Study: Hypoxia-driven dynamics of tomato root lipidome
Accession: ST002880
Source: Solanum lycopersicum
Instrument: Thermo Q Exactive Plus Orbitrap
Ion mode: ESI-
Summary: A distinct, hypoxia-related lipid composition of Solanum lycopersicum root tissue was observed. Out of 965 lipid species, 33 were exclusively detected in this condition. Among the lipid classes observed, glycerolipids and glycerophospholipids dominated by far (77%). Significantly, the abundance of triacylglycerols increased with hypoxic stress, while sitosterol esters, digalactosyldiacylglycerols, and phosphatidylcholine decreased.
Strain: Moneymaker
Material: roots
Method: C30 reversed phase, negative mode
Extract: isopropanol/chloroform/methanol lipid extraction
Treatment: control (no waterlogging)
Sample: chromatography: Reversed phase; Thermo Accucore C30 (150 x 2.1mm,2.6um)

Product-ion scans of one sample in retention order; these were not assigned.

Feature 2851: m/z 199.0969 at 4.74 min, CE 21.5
x = [96.9247, 97.9296, 99.9246, 110.9416, 137.0961, 154.8945, 155.0700, 155.1065, 156.8938, 199.0965]
h = [37, 29, 37, 31, 15, 15, 15, 73, 27, 100]

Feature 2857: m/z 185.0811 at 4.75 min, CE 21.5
x = [99.9244, 123.0800, 125.0958, 138.8893, 140.8988, 141.0908, 141.9041, 156.8939, 167.0690, 185.0810]
h = [8, 9, 27, 10, 21, 100, 7, 28, 7, 78]

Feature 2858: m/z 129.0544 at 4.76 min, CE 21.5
x = [85.0280, 99.9243, 101.0234, 129.0538]
h = [98, 100, 23, 43]

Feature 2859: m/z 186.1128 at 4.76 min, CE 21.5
x = [66.9061, 99.9245, 125.0958, 139.8876, 141.9034, 142.0945, 142.8964, 158.8921, 169.0859, 186.1125]
h = [2, 3, 74, 3, 5, 3, 4, 7, 3, 100]

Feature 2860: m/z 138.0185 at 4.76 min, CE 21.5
x = [108.0200, 108.9493, 111.0074, 138.0183]
h = [12, 4, 6, 100]

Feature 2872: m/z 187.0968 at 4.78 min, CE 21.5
x = [71.0205, 113.9250, 115.9191, 125.0958, 126.0991, 142.8969, 143.8979, 158.8921, 159.8928, 187.0968]
h = [6, 2, 2, 48, 4, 3, 3, 3, 5, 100]

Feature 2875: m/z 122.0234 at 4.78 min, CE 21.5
x = [94.0284, 106.8735, 122.0234]
h = [40, 8, 100]

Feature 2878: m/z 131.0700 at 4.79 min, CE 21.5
x = [85.0642, 87.0438, 99.9244, 113.0226, 113.9248, 131.0702]
h = [8, 37, 38, 6, 100, 23]

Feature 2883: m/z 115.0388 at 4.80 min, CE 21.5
x = [59.9015, 68.9941, 71.0486, 97.9298, 99.9243, 115.0384]
h = [1, 3, 2, 8, 100, 2]

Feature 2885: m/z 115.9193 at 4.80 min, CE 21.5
x = [70.8475, 99.9243, 115.9193]
h = [2, 11, 100]

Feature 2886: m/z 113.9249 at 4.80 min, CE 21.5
x = [56.9272, 65.0812, 68.9942, 69.9976, 82.0509, 97.9299, 113.9249]
h = [1, 1, 14, 11, 1, 12, 100]

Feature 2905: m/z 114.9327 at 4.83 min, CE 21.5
x = [59.0123, 68.9943, 68.9973, 71.0486, 97.9299, 99.9243, 114.9327]
h = [1, 6, 1, 2, 10, 88, 100]

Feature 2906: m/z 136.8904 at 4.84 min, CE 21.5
x = [69.9575, 93.0331, 97.1158, 120.8420, 136.8904]
h = [10, 8, 1, 1, 100]

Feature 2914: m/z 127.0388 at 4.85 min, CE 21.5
x = [83.0487, 90.9734, 104.0280, 115.9606, 127.0389]
h = [100, 23, 29, 24, 35]

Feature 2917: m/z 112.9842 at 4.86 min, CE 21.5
x = [68.9942, 112.9842]
h = [100, 10]

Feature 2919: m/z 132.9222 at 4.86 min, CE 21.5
x = [100.9322, 115.9193, 116.9193, 132.9222]
h = [9, 100, 4, 17]

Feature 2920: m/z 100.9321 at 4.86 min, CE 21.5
x = [99.9243, 100.8991, 100.9246, 100.9321]
h = [29, 1, 24, 100]

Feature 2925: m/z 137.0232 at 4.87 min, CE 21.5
x = [68.9634, 68.9675, 93.0331, 137.0231]
h = [14, 100, 28, 35]

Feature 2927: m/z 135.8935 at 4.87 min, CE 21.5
x = [95.9553, 99.9243, 135.8935]
h = [3, 8, 100]

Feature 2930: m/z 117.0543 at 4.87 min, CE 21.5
x = [99.9243, 100.9243]
h = [100, 19]

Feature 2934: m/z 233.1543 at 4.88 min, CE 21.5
x = [83.0489, 159.0650, 233.1542]
h = [1, 1, 100]

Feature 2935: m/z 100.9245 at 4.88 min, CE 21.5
x = [99.9243, 100.8977, 100.9246, 100.9321, 100.9636]
h = [31, 1, 28, 100, 1]

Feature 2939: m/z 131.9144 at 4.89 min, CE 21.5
x = [99.9243, 100.9321, 115.9193]
h = [7, 6, 100]

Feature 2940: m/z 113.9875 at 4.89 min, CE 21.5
x = [68.9942, 69.9976, 90.8796, 97.9298, 113.9875]
h = [100, 90, 6, 85, 11]

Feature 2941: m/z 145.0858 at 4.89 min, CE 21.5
x = [83.0488, 99.9243, 100.9322, 101.0595, 101.9324, 115.9193, 116.9195, 116.9273, 132.9223, 145.0861]
h = [2, 6, 38, 2, 4, 100, 11, 4, 1, 1]

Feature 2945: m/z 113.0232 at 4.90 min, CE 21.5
x = [68.9942]
h = [100]

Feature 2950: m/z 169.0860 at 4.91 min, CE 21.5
x = [71.0485, 125.0590, 125.0958, 134.8931, 169.0858]
h = [8, 6, 100, 4, 40]

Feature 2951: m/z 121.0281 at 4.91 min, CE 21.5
x = [79.0078, 94.0283, 106.0689, 121.0281]
h = [2, 5, 2, 100]

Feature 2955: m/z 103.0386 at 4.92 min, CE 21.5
x = [57.0330, 99.9242, 100.9245, 103.0386]
h = [53, 26, 100, 60]

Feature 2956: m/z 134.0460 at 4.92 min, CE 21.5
x = [61.0826, 101.0246, 101.9323, 115.9193, 116.9194, 117.9172, 117.9245, 134.0460]
h = [1, 2, 7, 3, 100, 15, 2, 24]

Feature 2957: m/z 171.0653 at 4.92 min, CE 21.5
x = [97.9297, 109.0642, 115.9193, 127.0753, 127.1113, 171.0656]
h = [8, 11, 12, 100, 14, 28]

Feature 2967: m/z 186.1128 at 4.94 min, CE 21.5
x = [99.9241, 125.0958, 127.8879, 141.9041, 142.0944, 142.8966, 143.1060, 158.8921, 169.0865, 186.1126]
h = [3, 77, 3, 3, 4, 3, 2, 5, 3, 100]

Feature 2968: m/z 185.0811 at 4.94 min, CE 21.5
x = [97.0649, 123.0802, 125.0958, 138.8896, 140.8989, 141.0909, 141.9038, 156.8938, 167.0701, 185.0809]
h = [7, 11, 17, 8, 16, 100, 7, 30, 7, 74]

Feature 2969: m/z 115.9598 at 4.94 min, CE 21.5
x = [70.5611, 99.9243]
h = [10, 100]

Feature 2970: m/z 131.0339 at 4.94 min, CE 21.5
x = [61.9215, 85.0644, 87.0437, 98.9377, 99.9242, 113.9249, 131.0340]
h = [3, 8, 22, 6, 25, 100, 14]

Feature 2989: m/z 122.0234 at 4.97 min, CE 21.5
x = [85.9352, 94.0281, 122.0236]
h = [5, 27, 100]

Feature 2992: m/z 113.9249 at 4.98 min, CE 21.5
x = [68.9942, 69.9975, 97.9298, 113.9248]
h = [14, 14, 12, 100]

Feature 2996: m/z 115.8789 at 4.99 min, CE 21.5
x = [99.9243, 115.8791]
h = [100, 6]

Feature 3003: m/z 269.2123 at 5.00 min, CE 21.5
x = [68.6686, 69.6429, 70.4412, 70.4455, 70.8538, 94.7201, 100.8224, 211.5397, 269.2119]
h = [4, 5, 22, 8, 4, 5, 5, 4, 100]

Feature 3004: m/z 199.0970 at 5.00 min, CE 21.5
x = [96.9246, 97.9301, 99.9246, 110.9417, 137.0954, 155.0706, 155.1068, 156.8936, 182.8583, 199.0965]
h = [25, 30, 61, 33, 14, 18, 73, 52, 31, 100]

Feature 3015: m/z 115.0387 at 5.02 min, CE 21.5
x = [68.9943, 71.0906, 81.9142, 97.9299, 99.9243, 115.0383]
h = [6, 1, 1, 8, 100, 1]

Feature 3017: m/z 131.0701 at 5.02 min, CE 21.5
x = [85.0643, 87.0437, 98.9379, 99.9244, 113.0230, 113.9248, 123.0692, 131.0701]
h = [12, 27, 8, 41, 5, 100, 3, 16]

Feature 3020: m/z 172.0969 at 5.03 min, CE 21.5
x = [59.0121, 111.0801, 113.9246, 148.9254, 172.0966]
h = [13, 100, 11, 10, 98]

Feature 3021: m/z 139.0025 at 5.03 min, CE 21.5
x = [66.9402, 111.0074, 139.0024]
h = [26, 53, 100]

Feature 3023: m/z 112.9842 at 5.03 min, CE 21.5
x = [68.9942, 70.9863, 112.9842]
h = [100, 1, 10]

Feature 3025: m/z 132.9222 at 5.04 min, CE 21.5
x = [100.9321, 115.9193, 116.9196, 132.9221]
h = [8, 100, 4, 19]

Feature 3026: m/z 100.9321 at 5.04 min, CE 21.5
x = [99.9243, 100.9246, 100.9321, 100.9644]
h = [28, 24, 100, 1]

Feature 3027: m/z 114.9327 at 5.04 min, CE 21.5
x = [59.0124, 68.9941, 71.0487, 76.9799, 97.9298, 99.9243, 114.9327]
h = [1, 7, 2, 1, 10, 95, 100]

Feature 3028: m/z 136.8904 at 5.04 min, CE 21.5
x = [53.0367, 69.9560, 69.9601, 93.0330, 136.8905]
h = [1, 9, 2, 6, 100]

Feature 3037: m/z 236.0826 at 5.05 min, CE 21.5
x = [87.9240, 91.9298, 103.9185, 134.0779, 145.9293, 174.0090, 176.0243, 178.0402, 190.9279, 236.0824]
h = [16, 30, 50, 14, 31, 17, 57, 100, 22, 32]

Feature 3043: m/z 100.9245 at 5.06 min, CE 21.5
x = [99.9243, 100.9020, 100.9246, 100.9321, 100.9654]
h = [33, 1, 30, 100, 1]

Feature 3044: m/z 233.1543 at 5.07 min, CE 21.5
x = [52.9478, 89.9299, 94.0612, 162.8844, 188.9422, 233.1542]
h = [1, 1, 1, 1, 2, 100]

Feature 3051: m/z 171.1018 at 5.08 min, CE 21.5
x = [52.9661, 106.1020, 111.0807, 114.9330, 115.9193, 118.8830, 127.0752, 127.1114, 171.1015]
h = [6, 6, 6, 7, 7, 6, 100, 8, 82]

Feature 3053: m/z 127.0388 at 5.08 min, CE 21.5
x = [78.0308, 83.0487, 127.0389]
h = [34, 100, 43]

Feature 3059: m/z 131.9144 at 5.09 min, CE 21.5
x = [99.9243, 100.9321, 115.9193]
h = [6, 6, 100]

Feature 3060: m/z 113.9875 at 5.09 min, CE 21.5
x = [68.9942, 69.9976, 97.9298, 113.9877]
h = [100, 85, 81, 18]

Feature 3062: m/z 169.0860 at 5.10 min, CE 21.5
x = [71.0487, 81.8684, 97.0642, 125.0593, 125.0958, 150.9933, 160.8576, 169.0861]
h = [5, 4, 3, 12, 100, 4, 4, 42]

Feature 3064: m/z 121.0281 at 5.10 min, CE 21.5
x = [94.0284, 121.0282]
h = [6, 100]

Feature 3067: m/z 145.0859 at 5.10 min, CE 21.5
x = [83.0487, 99.9243, 100.9322, 101.0594, 101.9324, 115.9193, 116.9194, 116.9273, 132.9220, 145.0856]
h = [2, 5, 36, 2, 4, 100, 10, 4, 1, 1]

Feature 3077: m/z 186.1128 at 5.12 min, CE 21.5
x = [99.9240, 108.8563, 125.0959, 127.8882, 131.9077, 142.0941, 142.8965, 145.1040, 158.8923, 186.1127]
h = [3, 2, 65, 3, 3, 3, 3, 2, 9, 100]
